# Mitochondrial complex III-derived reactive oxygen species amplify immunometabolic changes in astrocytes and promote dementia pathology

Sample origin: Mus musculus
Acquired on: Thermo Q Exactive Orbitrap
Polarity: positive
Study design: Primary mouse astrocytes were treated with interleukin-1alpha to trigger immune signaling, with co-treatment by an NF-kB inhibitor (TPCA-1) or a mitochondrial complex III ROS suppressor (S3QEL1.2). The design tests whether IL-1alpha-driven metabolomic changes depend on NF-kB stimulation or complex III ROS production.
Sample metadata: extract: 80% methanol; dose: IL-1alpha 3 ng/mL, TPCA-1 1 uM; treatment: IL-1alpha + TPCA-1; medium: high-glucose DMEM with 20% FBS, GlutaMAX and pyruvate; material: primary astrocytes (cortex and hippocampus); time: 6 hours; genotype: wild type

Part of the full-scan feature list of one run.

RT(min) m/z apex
11.29 233.059 3.6e5
11.29 307.082 2.8e5
11.29 183.061 2.2e5
11.29 489.195 1.9e5
11.29 77.021 1.9e5
11.29 76.021 1.6e5
11.29 386.112 1.3e5
11.29 511.177 9.8e4
11.29 186.034 9.5e4
11.29 944.229 8.7e4
11.29 137.082 7.7e4
11.29 463.125 7.0e4
11.29 401.151 5.8e4
11.29 201.086 4.6e4
11.29 226.082 4.4e4
11.31 166.051 3.4e5
11.31 208.075 1.9e5
11.31 326.107 1.6e5
11.31 207.077 1.3e5
11.31 332.077 1.1e5
11.31 922.257 8.3e4
11.31 412.112 8.0e4
11.31 173.092 6.6e4
11.31 259.190 5.5e4
11.31 120.090 5.0e4
11.31 142.035 4.7e4
11.33 613.212 2.7e5
11.33 130.159 2.5e5
11.33 519.178 2.3e5
11.33 326.126 8.2e4
11.33 405.197 7.4e4
11.33 121.069 7.3e4
11.33 76.020 6.5e4
11.33 288.118 6.1e4
11.33 392.287 5.1e4
11.33 100.039 4.9e4
11.33 518.129 4.2e4
11.33 156.066 3.3e4
11.35 128.107 6.2e4
11.35 161.117 5.1e4
11.35 653.129 5.1e4
11.37 184.066 4.3e5
11.37 175.082 1.7e5
11.37 389.345 1.5e5
11.37 179.092 1.3e5
11.37 635.195 1.3e5
11.37 659.137 1.1e5
11.37 334.124 1.1e5
11.37 432.173 1.0e5
11.37 245.059 8.8e4
11.37 150.058 6.0e4
11.37 768.551 5.8e4
11.37 142.033 5.5e4
11.37 227.069 5.1e4
11.39 477.113 4.1e5
11.39 194.117 2.6e5
11.39 232.081 1.2e5
11.39 499.094 1.1e5
11.39 260.074 6.3e4
11.39 75.031 6.2e4
11.39 348.089 3.5e4
11.39 190.118 3.1e4
11.41 148.050 2.9e5
11.41 734.568 2.8e5
11.41 556.191 2.2e5
11.41 344.085 2.2e5
11.41 177.087 1.3e5
11.41 386.068 1.1e5
11.41 206.048 9.5e4
11.41 85.028 8.0e4
11.41 787.602 6.3e4
11.41 733.555 6.1e4
11.41 151.061 5.7e4
11.43 252.082 1.8e5
11.43 768.120 1.5e5
11.43 250.105 1.3e5
11.43 454.155 1.1e5
11.43 418.130 1.1e5
11.43 704.575 1.1e5
11.43 130.043 1.0e5
11.43 359.148 8.8e4
11.43 289.161 8.7e4
11.43 578.174 8.0e4
11.43 125.090 5.8e4
11.45 352.054 2.8e5
11.45 189.087 2.5e5
11.45 275.171 1.8e5
11.45 464.135 1.7e5
11.45 287.063 1.3e5
11.45 279.154 1.3e5
11.45 274.212 1.3e5
11.45 157.074 1.3e5
11.45 353.107 1.2e5
11.45 348.043 1.2e5
11.45 617.139 1.2e5
11.45 113.071 8.8e4
11.45 428.036 7.9e4
11.45 181.028 6.5e4
11.45 812.611 6.1e4
11.46 131.034 3.4e5
